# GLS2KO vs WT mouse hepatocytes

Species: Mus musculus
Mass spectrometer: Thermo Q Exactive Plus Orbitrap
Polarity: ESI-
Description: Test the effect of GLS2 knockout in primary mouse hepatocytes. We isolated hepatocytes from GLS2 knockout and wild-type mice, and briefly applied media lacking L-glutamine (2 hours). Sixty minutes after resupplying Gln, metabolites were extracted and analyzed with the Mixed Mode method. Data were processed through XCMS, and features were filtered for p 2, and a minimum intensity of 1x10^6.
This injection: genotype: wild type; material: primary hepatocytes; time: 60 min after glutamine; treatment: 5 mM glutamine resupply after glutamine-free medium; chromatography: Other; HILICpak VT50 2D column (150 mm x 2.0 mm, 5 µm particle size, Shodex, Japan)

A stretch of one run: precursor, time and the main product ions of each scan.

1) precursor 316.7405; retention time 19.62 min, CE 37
TOP (>50%): 112.9861 / 316.7400
HIGH (20-50%): 126.9054
MID (5-20%): 58.0172 / 72.9744 / 106.8565

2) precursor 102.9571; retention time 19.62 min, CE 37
TOP (>50%): 59.0139
LOW (<5%): 57.0345

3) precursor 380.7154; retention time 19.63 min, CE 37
TOP (>50%): 126.9054
MID (5-20%): 380.7161

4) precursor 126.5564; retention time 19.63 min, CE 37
TOP (>50%): 126.9054
LOW (<5%): 127.0501

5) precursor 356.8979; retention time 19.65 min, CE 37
TOP (>50%): 126.9054
MID (5-20%): 235.5765
LOW (<5%): 52.0546 / 69.6837 / 241.1889

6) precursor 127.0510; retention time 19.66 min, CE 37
TOP (>50%): 126.9054

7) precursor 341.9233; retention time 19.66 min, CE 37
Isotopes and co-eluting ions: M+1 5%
TOP (>50%): 126.9053
MID (5-20%): 72.4220
LOW (<5%): 132.6505 / 135.0379 / 148.7022 / 170.3031 / 196.2838

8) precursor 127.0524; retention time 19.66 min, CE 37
TOP (>50%): 126.9053

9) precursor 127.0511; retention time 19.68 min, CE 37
TOP (>50%): 126.9053

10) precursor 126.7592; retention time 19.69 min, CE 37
TOP (>50%): 126.9054

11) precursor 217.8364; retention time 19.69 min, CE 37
TOP (>50%): 126.9053 / 217.8365
MID (5-20%): 59.9145 / 117.0493

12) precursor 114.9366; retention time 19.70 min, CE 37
TOP (>50%): 114.9365
HIGH (20-50%): 71.5904
MID (5-20%): 59.8703 / 60.0995 / 64.5179 / 96.9757

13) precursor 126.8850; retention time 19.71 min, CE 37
TOP (>50%): 126.9054
LOW (<5%): 127.0493

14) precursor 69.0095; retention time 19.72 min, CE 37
TOP (>50%): 69.0096
HIGH (20-50%): 51.5460 / 56.4276 / 59.9136

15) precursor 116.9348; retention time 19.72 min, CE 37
TOP (>50%): 73.0297
MID (5-20%): 99.0089 / 116.9346

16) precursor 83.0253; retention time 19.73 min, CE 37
TOP (>50%): 83.0254
LOW (<5%): 53.6392 / 55.9945 / 62.1543

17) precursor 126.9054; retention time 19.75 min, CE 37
TOP (>50%): 126.9054

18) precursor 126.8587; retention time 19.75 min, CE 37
TOP (>50%): 126.9054

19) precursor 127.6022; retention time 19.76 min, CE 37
TOP (>50%): 54.2182 / 64.9567 / 86.2905

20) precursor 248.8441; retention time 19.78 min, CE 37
TOP (>50%): 98.9493
MID (5-20%): 112.9861 / 126.9053 / 248.8440

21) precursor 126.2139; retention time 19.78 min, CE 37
TOP (>50%): 72.4239 / 118.8335 / 126.2159
HIGH (20-50%): 52.3166 / 55.5382 / 75.3269 / 104.3322

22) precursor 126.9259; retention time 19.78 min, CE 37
TOP (>50%): 126.9053
LOW (<5%): 127.0482

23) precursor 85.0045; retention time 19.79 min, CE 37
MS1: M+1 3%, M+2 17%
TOP (>50%): 85.0046
HIGH (20-50%): 72.6459

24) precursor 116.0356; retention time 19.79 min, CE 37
TOP (>50%): 74.0253 / 103.9843

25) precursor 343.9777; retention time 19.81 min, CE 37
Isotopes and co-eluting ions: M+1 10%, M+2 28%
TOP (>50%): 98.9494
MID (5-20%): 62.7688 / 72.5788 / 72.5824 / 95.7856 / 108.8441 / 126.9056 / 154.7516 / 186.4018

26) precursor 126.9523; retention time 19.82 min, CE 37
TOP (>50%): 126.9053
LOW (<5%): 127.0500

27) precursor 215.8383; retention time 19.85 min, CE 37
TOP (>50%): 126.9053 / 215.8384
LOW (<5%): 72.8498 / 177.4608 / 180.3082 / 212.8161

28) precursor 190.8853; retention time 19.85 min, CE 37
TOP (>50%): 190.8853
HIGH (20-50%): 174.8906
LOW (<5%): 100.2187 / 123.9354 / 129.4588 / 155.3149

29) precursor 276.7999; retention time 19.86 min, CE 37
TOP (>50%): 126.9054 / 276.8001

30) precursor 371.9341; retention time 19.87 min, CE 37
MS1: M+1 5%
TOP (>50%): 126.9054
